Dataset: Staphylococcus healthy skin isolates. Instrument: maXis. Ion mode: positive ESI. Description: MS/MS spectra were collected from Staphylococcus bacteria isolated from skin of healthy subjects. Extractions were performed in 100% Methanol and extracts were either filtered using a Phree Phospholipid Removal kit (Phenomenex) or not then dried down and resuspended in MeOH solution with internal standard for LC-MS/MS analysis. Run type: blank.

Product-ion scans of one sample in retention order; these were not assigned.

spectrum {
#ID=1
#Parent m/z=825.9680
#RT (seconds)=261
243.8910 | 102
264.8904 | 341
265.8735 | 74
275.9230 | 90
283.8840 | 114
293.8964 | 94
317.9375 | 141
344.2063 | 196
346.9369 | 157
354.9109 | 192
382.7381 | 145
383.9923 | 153
395.0159 | 192
395.9071 | 125
397.1758 | 212
403.1089 | 208
434.8950 | 251
445.0149 | 184
451.9187 | 102
456.7209 | 161
518.7876 | 114
539.9153 | 55
559.8804 | 212
562.8524 | 145
581.9280 | 94
581.9752 | 133
582.9390 | 192
615.2030 | 137
657.8356 | 121
657.9785 | 141
693.9451 | 317
706.5430 | 114
709.9127 | 78
774.7203 | 94
821.9616 | 82
825.9583 | 999
}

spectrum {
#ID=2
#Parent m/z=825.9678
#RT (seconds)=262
227.9336 | 82
228.8903 | 69
237.9465 | 75
265.8506 | 79
270.7646 | 125
274.9081 | 77
337.8890 | 56
351.9666 | 86
355.9106 | 54
358.8890 | 113
375.0021 | 107
399.7610 | 102
409.9635 | 73
449.9031 | 119
451.1074 | 73
472.9066 | 148
478.2686 | 79
491.7470 | 100
497.9485 | 46
565.9623 | 56
581.9413 | 245
583.9168 | 121
584.9320 | 86
596.0411 | 59
601.3404 | 92
602.9187 | 50
629.0026 | 94
667.3608 | 79
693.9634 | 105
746.9562 | 61
767.3517 | 46
821.9524 | 69
822.0563 | 123
822.9813 | 88
823.0304 | 84
825.9652 | 999
}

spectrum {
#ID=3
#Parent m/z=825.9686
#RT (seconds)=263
232.9164 | 87
245.8791 | 112
246.9200 | 163
247.8909 | 293
265.9067 | 126
270.9278 | 115
309.9609 | 78
336.8978 | 108
339.8970 | 179
357.9008 | 110
358.8935 | 80
366.9320 | 137
384.0236 | 154
417.2088 | 89
418.6673 | 82
422.0879 | 101
454.7609 | 85
469.9124 | 209
472.2261 | 115
548.9689 | 82
550.5949 | 110
559.9265 | 78
562.9332 | 115
569.7796 | 85
581.9385 | 147
583.9509 | 87
592.9901 | 94
593.9024 | 119
595.8360 | 82
631.0106 | 112
686.9142 | 119
693.9625 | 87
698.6845 | 85
711.9464 | 85
733.7001 | 117
825.9636 | 999
}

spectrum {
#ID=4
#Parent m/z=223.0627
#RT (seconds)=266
97.9960 | 906
116.0510 | 536
170.0070 | 999
177.9554 | 906
186.9767 | 777
201.2147 | 222
214.9581 | 666
216.9739 | 925
221.0595 | 314
}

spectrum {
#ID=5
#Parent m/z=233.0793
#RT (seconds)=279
183.9996 | 218
210.8693 | 187
217.1108 | 280
233.0784 | 999
}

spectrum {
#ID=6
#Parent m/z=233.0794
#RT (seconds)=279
142.5293 | 49
215.1738 | 155
233.0776 | 999
}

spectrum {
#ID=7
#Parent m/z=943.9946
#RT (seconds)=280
220.0964 | 87
232.7892 | 125
337.7024 | 50
342.8852 | 65
378.7672 | 125
454.0394 | 55
462.7906 | 130
507.0824 | 110
552.6481 | 72
639.0618 | 65
654.0397 | 57
664.6327 | 102
695.5258 | 100
699.7187 | 62
700.6586 | 55
731.1872 | 137
747.9559 | 77
757.0217 | 100
774.1653 | 65
868.3654 | 50
872.0878 | 80
914.7169 | 60
940.3390 | 62
943.9967 | 999
}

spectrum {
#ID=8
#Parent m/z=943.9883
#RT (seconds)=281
213.1610 | 999
234.1311 | 432
260.1421 | 179
267.1712 | 775
295.1585 | 477
328.9255 | 566
337.0722 | 581
363.9490 | 716
376.7745 | 418
418.9205 | 641
470.6543 | 373
570.8719 | 671
577.9911 | 492
595.6193 | 283
602.8165 | 283
610.7160 | 522
613.0516 | 701
620.1089 | 611
628.7854 | 462
714.9915 | 373
724.3671 | 253
735.2045 | 403
782.4266 | 551
783.3729 | 224
875.7891 | 403
916.3187 | 492
922.2686 | 253
932.7610 | 239
940.0513 | 566
}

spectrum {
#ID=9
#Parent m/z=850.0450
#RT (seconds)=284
225.9219 | 113
230.2489 | 82
230.9270 | 70
233.1243 | 74
248.9162 | 185
279.9409 | 62
317.9551 | 123
353.8760 | 111
359.9570 | 56
360.8939 | 60
380.7610 | 91
390.0173 | 84
412.9250 | 70
419.7193 | 77
421.9759 | 103
430.2103 | 75
431.9486 | 62
449.7858 | 65
451.8477 | 104
460.9844 | 68
472.9336 | 70
473.9138 | 60
492.0005 | 58
525.6086 | 79
562.7667 | 113
563.8928 | 58
563.9850 | 91
566.5604 | 67
655.9645 | 92
687.3005 | 84
694.9445 | 58
708.8596 | 62
807.9923 | 999
808.9631 | 127
808.9973 | 154
847.9601 | 68
}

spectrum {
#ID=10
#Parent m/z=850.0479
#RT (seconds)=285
129.1043 | 135
210.0631 | 116
222.0963 | 61
228.8907 | 85
254.9993 | 78
258.9400 | 66
259.9101 | 90
269.9430 | 121
276.9703 | 82
293.9389 | 76
308.9726 | 75
319.9301 | 66
320.9194 | 116
337.0141 | 92
337.1378 | 61
340.9178 | 73
398.7264 | 88
418.6909 | 62
429.2604 | 92
431.9403 | 71
432.8940 | 73
465.0201 | 62
476.2296 | 125
554.8644 | 64
563.9584 | 142
604.9261 | 62
656.7582 | 94
675.9259 | 137
675.9875 | 305
807.8057 | 94
807.8985 | 106
807.9963 | 999
809.0065 | 440
810.4100 | 90
810.9813 | 85
830.0207 | 62
}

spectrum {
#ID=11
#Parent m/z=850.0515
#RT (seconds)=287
225.9205 | 57
236.9766 | 80
238.9559 | 63
241.0362 | 69
246.9606 | 63
248.9111 | 74
254.9625 | 65
276.9813 | 54
294.1804 | 66
299.9241 | 49
311.0994 | 94
317.9456 | 82
342.8965 | 54
356.8926 | 55
359.9451 | 66
368.7026 | 108
386.9618 | 63
433.9500 | 66
445.2386 | 51
462.0233 | 65
474.9813 | 99
482.9501 | 49
508.1559 | 65
543.9615 | 75
563.9745 | 61
635.9640 | 99
675.9753 | 137
676.8293 | 63
695.9763 | 57
709.0223 | 54
807.7769 | 86
807.9131 | 107
808.0020 | 999
809.0034 | 273
809.0630 | 51
850.0545 | 207
}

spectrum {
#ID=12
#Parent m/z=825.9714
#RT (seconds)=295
108.0359 | 117
181.8877 | 75
218.0754 | 69
219.1014 | 94
227.9342 | 115
243.8975 | 69
245.8916 | 96
254.9299 | 142
263.8937 | 134
293.9807 | 130
357.8815 | 88
380.9424 | 142
405.6635 | 31
411.9490 | 50
419.9552 | 71
420.6540 | 88
433.3174 | 33
466.9128 | 56
467.9109 | 73
498.6867 | 69
522.7609 | 71
525.9846 | 44
564.5975 | 82
578.9786 | 50
581.9259 | 119
583.9278 | 127
615.0354 | 79
624.5759 | 71
693.9410 | 203
695.9539 | 54
711.9483 | 98
717.0102 | 92
754.9977 | 71
768.9597 | 46
823.9791 | 190
825.9751 | 999
}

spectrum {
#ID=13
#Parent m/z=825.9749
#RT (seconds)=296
196.0946 | 706
232.8821 | 390
233.0754 | 500
245.9007 | 646
252.1141 | 305
254.9079 | 767
263.9108 | 524
286.8775 | 512
315.8329 | 524
321.9315 | 414
322.9431 | 414
337.9272 | 487
344.9379 | 426
357.9063 | 792
358.8251 | 914
358.8596 | 780
358.8969 | 317
467.9236 | 463
496.9567 | 414
523.9656 | 670
559.9344 | 524
575.6345 | 341
581.9240 | 804
581.9515 | 475
582.9475 | 451
615.1559 | 353
647.1425 | 378
675.9282 | 500
679.7139 | 280
693.9433 | 999
695.9401 | 378
711.9839 | 317
787.1799 | 353
804.9547 | 585
808.0322 | 621
822.0330 | 426
}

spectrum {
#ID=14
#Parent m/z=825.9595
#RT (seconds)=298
245.8887 | 73
246.8926 | 59
252.1252 | 80
252.7974 | 65
258.9626 | 94
259.1003 | 57
263.9009 | 210
265.9049 | 63
266.8907 | 73
268.8915 | 96
307.9173 | 77
316.7768 | 112
319.9355 | 51
331.0612 | 79
352.6998 | 84
357.8880 | 69
358.8861 | 69
359.9088 | 77
362.8962 | 86
368.7549 | 67
377.8758 | 63
396.7485 | 49
413.2214 | 88
433.9569 | 84
453.7775 | 47
468.8984 | 65
488.9622 | 80
583.8969 | 65
613.0709 | 73
660.9351 | 51
664.9135 | 53
688.5204 | 118
750.1499 | 98
779.7447 | 116
822.0137 | 106
825.9711 | 999
}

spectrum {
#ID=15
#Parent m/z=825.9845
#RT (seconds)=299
194.8874 | 528
228.9061 | 457
245.8996 | 671
263.8926 | 999
280.9546 | 400
293.9269 | 628
297.9325 | 485
337.9081 | 556
342.1144 | 342
353.8973 | 471
355.8594 | 756
367.0401 | 500
385.9581 | 642
388.9052 | 685
392.8985 | 371
397.2020 | 913
430.0947 | 514
432.7833 | 771
433.0634 | 828
441.9796 | 899
443.1315 | 485
467.9253 | 799
469.9346 | 699
471.9111 | 457
575.0605 | 500
581.9316 | 685
632.8422 | 556
636.6497 | 628
638.8324 | 457
693.8668 | 471
693.9206 | 528
695.8674 | 442
695.9239 | 556
748.0763 | 485
783.4452 | 371
789.4388 | 357
}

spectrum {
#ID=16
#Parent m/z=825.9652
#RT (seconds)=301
231.8968 | 123
245.8864 | 164
245.9040 | 164
248.9200 | 199
265.8946 | 161
313.9228 | 158
317.8823 | 149
335.1098 | 199
335.8991 | 104
342.9099 | 177
368.9306 | 164
434.2217 | 139
451.8913 | 85
460.8653 | 104
463.0494 | 114
471.9108 | 234
486.7135 | 133
541.9605 | 101
562.9351 | 104
581.8652 | 168
581.9296 | 117
581.9543 | 177
595.7051 | 145
684.9882 | 126
693.8226 | 89
693.9485 | 218
694.9525 | 326
695.9288 | 114
699.0244 | 89
744.8735 | 107
758.9534 | 107
783.2386 | 95
821.9423 | 92
822.0178 | 231
823.9999 | 149
825.9590 | 999
}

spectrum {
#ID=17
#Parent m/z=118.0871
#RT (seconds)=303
106.4792 | 51
118.0897 | 999
}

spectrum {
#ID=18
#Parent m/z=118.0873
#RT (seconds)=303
118.0701 | 551
118.0900 | 999
118.1104 | 263
}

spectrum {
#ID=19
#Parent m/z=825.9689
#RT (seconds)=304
230.9229 | 66
235.9259 | 165
245.9023 | 99
263.9105 | 70
284.1898 | 95
287.9535 | 64
314.9519 | 103
337.8989 | 72
338.7490 | 67
338.9010 | 97
344.9529 | 66
348.9843 | 99
373.9722 | 75
405.8872 | 87
411.8508 | 79
436.0278 | 103
437.8892 | 127
468.9458 | 75
482.9836 | 64
503.0084 | 97
514.1604 | 101
523.9607 | 101
561.9337 | 87
562.9431 | 87
563.8823 | 73
581.9723 | 93
582.8938 | 72
583.9143 | 79
628.2823 | 97
658.3588 | 64
683.0056 | 67
694.9650 | 123
695.9257 | 75
761.0447 | 64
822.0122 | 93
825.9747 | 999
}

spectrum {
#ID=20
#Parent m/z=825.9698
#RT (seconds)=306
254.9373 | 231
270.9829 | 199
272.9360 | 87
274.8378 | 218
281.9493 | 116
299.9182 | 151
301.9338 | 77
317.8522 | 112
318.9171 | 129
378.8925 | 55
386.7758 | 193
406.9447 | 138
434.9619 | 157
438.6597 | 100
467.9566 | 141
523.9541 | 109
524.6302 | 45
576.0587 | 122
581.9418 | 164
586.9400 | 106
588.8278 | 61
649.9722 | 199
655.9824 | 109
669.9913 | 161
688.3697 | 77
694.8866 | 122
724.9561 | 109
728.7878 | 77
774.1132 | 154
825.9810 | 999
}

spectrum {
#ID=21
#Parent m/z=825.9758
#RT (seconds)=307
185.0828 | 706
193.0953 | 626
198.8662 | 853
226.9368 | 626
239.1476 | 506
248.7843 | 520
250.8988 | 453
254.9368 | 413
262.8450 | 613
272.9812 | 999
276.9113 | 559
323.1317 | 639
337.9095 | 613
357.9240 | 493
374.7734 | 533
374.9621 | 653
397.9160 | 773
409.9506 | 480
445.9494 | 533
448.9960 | 600
463.9801 | 586
490.9322 | 533
500.7442 | 453
533.8110 | 440
560.9352 | 799
564.7689 | 480
566.2213 | 613
567.9695 | 559
583.9407 | 440
695.6098 | 653
695.9258 | 693
713.9142 | 546
742.5723 | 759
746.8751 | 506
761.9789 | 426
823.3271 | 440
}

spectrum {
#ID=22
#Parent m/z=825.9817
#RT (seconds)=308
177.0502 | 133
205.9091 | 160
224.0361 | 126
233.1238 | 184
244.1180 | 215
250.8899 | 167
268.8897 | 164
276.8690 | 130
299.9055 | 170
333.8750 | 112
337.9045 | 228
371.8284 | 95
378.8156 | 85
378.8398 | 89
409.9428 | 140
422.6811 | 109
439.1028 | 102
444.7969 | 170
467.9289 | 150
469.9181 | 147
516.8243 | 222
521.2509 | 208
526.8433 | 174
581.8878 | 232
582.9471 | 92
585.9702 | 99
631.0284 | 89
634.0116 | 116
642.8210 | 181
645.8168 | 147
680.9941 | 184
693.8999 | 123
693.9417 | 130
765.9894 | 177
804.6263 | 78
825.9713 | 999
}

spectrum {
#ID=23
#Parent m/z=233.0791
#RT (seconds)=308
138.0753 | 999
155.1262 | 183
187.9619 | 583
197.1260 | 899
211.0898 | 216
}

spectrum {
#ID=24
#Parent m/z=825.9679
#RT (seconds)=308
238.9544 | 64
250.9129 | 40
263.8922 | 66
321.9129 | 81
336.8803 | 78
355.9309 | 76
358.8745 | 72
359.8950 | 61
399.8890 | 79
427.0683 | 83
427.9256 | 93
429.9451 | 64
449.9110 | 123
451.8847 | 62
467.9269 | 102
499.9362 | 44
503.8401 | 64
513.0103 | 45
579.9080 | 55
581.9420 | 165
582.8855 | 112
594.6917 | 95
617.3289 | 68
676.4149 | 44
693.9440 | 102
694.9534 | 142
695.9536 | 115
737.9720 | 38
780.9022 | 55
788.6889 | 79
825.9615 | 999
}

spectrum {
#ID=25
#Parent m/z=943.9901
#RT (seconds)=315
181.0887 | 159
212.9419 | 219
330.9964 | 81
365.0782 | 115
403.3357 | 125
465.2984 | 138
473.1021 | 132
477.9389 | 196
598.3107 | 179
609.0234 | 145
622.9675 | 71
711.0162 | 108
730.9912 | 118
744.6859 | 138
944.0002 | 999
}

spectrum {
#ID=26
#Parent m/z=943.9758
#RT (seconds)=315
96.9204 | 165
175.0338 | 209
188.1373 | 340
194.0779 | 251
234.8667 | 123
285.8972 | 97
322.8422 | 142
332.7916 | 153
358.7548 | 94
385.1845 | 45
420.7580 | 131
429.2374 | 161
494.7966 | 105
500.9288 | 303
515.0129 | 146
522.8812 | 213
552.0240 | 191
614.5948 | 97
637.1710 | 150
638.8022 | 127
644.0219 | 131
645.1724 | 142
660.7893 | 71
689.6176 | 127
737.0345 | 109
769.9600 | 131
858.0386 | 127
900.8513 | 123
943.9640 | 999
}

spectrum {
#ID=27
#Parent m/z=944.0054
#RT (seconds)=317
107.9275 | 111
185.0060 | 179
223.0722 | 179
233.1066 | 197
254.8150 | 150
273.1512 | 183
294.9408 | 90
324.7442 | 111
326.8122 | 129
353.8342 | 129
439.7872 | 54
445.1431 | 140
504.9990 | 125
565.9748 | 115
633.2441 | 86
636.9690 | 129
644.0276 | 75
652.5837 | 79
661.8615 | 86
665.0326 | 118
676.7939 | 158
681.0266 | 165
681.0908 | 215
683.7267 | 158
729.9877 | 57
731.0294 | 68
732.4865 | 140
745.7662 | 72
789.0453 | 79
892.8740 | 104
906.5046 | 100
943.9921 | 999
}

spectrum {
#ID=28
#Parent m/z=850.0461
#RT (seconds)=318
299.9174 | 61
301.0603 | 63
312.9859 | 98
332.9806 | 94
337.9298 | 91
338.9367 | 49
339.9566 | 60
357.9580 | 58
359.9440 | 45
412.7937 | 52
433.2035 | 65
445.9403 | 49
449.9559 | 52
460.9834 | 81
498.9436 | 75
541.9871 | 54
543.8994 | 75
543.9517 | 55
549.9429 | 49
583.9098 | 63
583.9758 | 69
591.9888 | 75
634.9485 | 49
635.9900 | 49
655.9642 | 48
675.9899 | 131
676.9899 | 74
688.0287 | 98
805.4346 | 85
807.9103 | 192
808.0031 | 999
808.1191 | 83
808.5818 | 71
809.0110 | 183
811.0205 | 46
847.9423 | 63
}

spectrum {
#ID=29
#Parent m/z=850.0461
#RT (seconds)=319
140.8472 | 63
166.0645 | 71
186.9963 | 96
227.9341 | 64
237.1115 | 71
237.9647 | 79
267.9068 | 64
308.9608 | 63
339.0325 | 111
348.9806 | 59
359.9460 | 101
374.0376 | 68
431.9505 | 187
472.9324 | 83
474.7802 | 63
523.9601 | 58
528.9339 | 54
543.9615 | 140
544.9507 | 58
553.0128 | 61
563.9728 | 81
564.8671 | 71
582.0018 | 54
583.9373 | 63
583.9744 | 66
584.9876 | 89
655.9169 | 54
675.9474 | 86
693.9626 | 89
797.2894 | 69
807.8407 | 68
807.9185 | 132
808.0009 | 999
809.0303 | 135
812.8430 | 83
850.0540 | 456
}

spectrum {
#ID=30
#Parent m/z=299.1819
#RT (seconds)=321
197.1228 | 82
217.1276 | 102
239.1494 | 84
239.2114 | 108
244.8912 | 59
245.2294 | 123
252.0925 | 88
253.1758 | 106
258.2497 | 90
279.2509 | 141
299.1847 | 999
}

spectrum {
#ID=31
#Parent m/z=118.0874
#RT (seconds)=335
118.0630 | 144
118.0876 | 999
118.1270 | 118
118.5808 | 36
}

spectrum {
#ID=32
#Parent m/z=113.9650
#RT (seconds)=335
113.9633 | 999
114.0559 | 250
114.0985 | 576
}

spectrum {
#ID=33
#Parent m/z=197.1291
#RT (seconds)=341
98.0539 | 33
123.0447 | 52
169.1382 | 143
170.1350 | 37
180.1545 | 48
197.1327 | 999
}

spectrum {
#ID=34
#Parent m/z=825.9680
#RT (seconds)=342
227.9297 | 129
239.9325 | 84
245.8857 | 96
246.9814 | 141
263.9105 | 99
265.0418 | 106
266.8874 | 89
293.8877 | 94
304.9283 | 129
308.7642 | 79
343.9752 | 77
348.8976 | 114
358.8940 | 176
405.7536 | 99
419.9335 | 87
436.6812 | 74
449.9026 | 119
459.1488 | 94
469.9140 | 124
516.0251 | 126
541.9128 | 87
542.6065 | 119
559.9330 | 134
581.9023 | 84
582.8763 | 96
583.9227 | 87
583.9597 | 129
693.9360 | 171
693.9743 | 114
713.9337 | 96
763.0620 | 141
791.9692 | 109
808.9892 | 94
822.0427 | 101
823.0103 | 114
825.9772 | 999
}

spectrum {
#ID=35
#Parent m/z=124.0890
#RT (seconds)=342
123.0884 | 184
124.0484 | 333
124.0858 | 999
}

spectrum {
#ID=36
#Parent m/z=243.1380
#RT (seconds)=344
109.0994 | 999
114.0941 | 866
167.1418 | 799
197.1225 | 833
225.1201 | 683
237.2038 | 216
}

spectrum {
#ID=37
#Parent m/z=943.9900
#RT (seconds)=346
271.1191 | 112
366.7042 | 88
378.9038 | 119
416.8969 | 86
526.8473 | 84
752.9946 | 82
753.2427 | 54
765.9670 | 72
868.3609 | 79
943.9825 | 999
}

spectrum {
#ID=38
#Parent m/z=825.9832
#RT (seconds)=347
247.9016 | 588
250.9310 | 411
263.9207 | 661
289.0595 | 441
310.8768 | 837
335.9053 | 500
339.9014 | 485
340.8931 | 881
357.9085 | 514
382.7433 | 999
391.9189 | 940
410.9662 | 500
430.7859 | 264
449.9313 | 588
451.9503 | 955
455.6897 | 808
467.9290 | 426
503.9361 | 426
507.8853 | 514
561.9303 | 793
581.9307 | 823
588.9039 | 955
628.0198 | 514
693.9193 | 470
693.9475 | 441
695.9538 | 558
787.3723 | 367
822.0197 | 294
822.0731 | 808
}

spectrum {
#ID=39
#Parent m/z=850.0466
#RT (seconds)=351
175.9740 | 74
236.9622 | 157
246.9250 | 107
248.9087 | 118
250.8048 | 99
251.1203 | 91
274.9792 | 136
275.8887 | 78
277.0710 | 62
287.9636 | 70
319.9349 | 91
329.9839 | 87
338.0008 | 83
342.8774 | 76
359.9492 | 70
366.9336 | 76
387.8453 | 91
449.9732 | 76
450.0907 | 68
451.9471 | 68
464.8188 | 93
472.9614 | 78
499.0218 | 66
524.9398 | 101
553.0251 | 111
583.9675 | 151
592.0125 | 72
594.5795 | 74
642.7799 | 76
656.9818 | 87
657.9650 | 78
675.9678 | 299
807.8789 | 80
808.0026 | 999
809.0176 | 293
847.8850 | 68
}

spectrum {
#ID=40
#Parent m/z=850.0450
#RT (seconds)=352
212.9287 | 123
227.9265 | 71
236.9588 | 127
247.9399 | 56
284.9112 | 96
300.9290 | 96
302.8232 | 94
320.9258 | 137
323.9290 | 90
348.9787 | 60
369.8466 | 100
371.9762 | 89
411.9620 | 64
431.9063 | 87
434.6848 | 71
440.9602 | 73
441.9935 | 106
443.0172 | 58
471.9380 | 98
478.8675 | 96
523.9688 | 94
543.9877 | 108
563.9114 | 85
609.2746 | 69
635.9530 | 79
639.1678 | 58
640.8620 | 75
655.9755 | 110
675.9808 | 150
721.1216 | 62
765.9548 | 119
808.0068 | 999
808.9979 | 183
809.0516 | 200
847.9359 | 119
850.0530 | 447
}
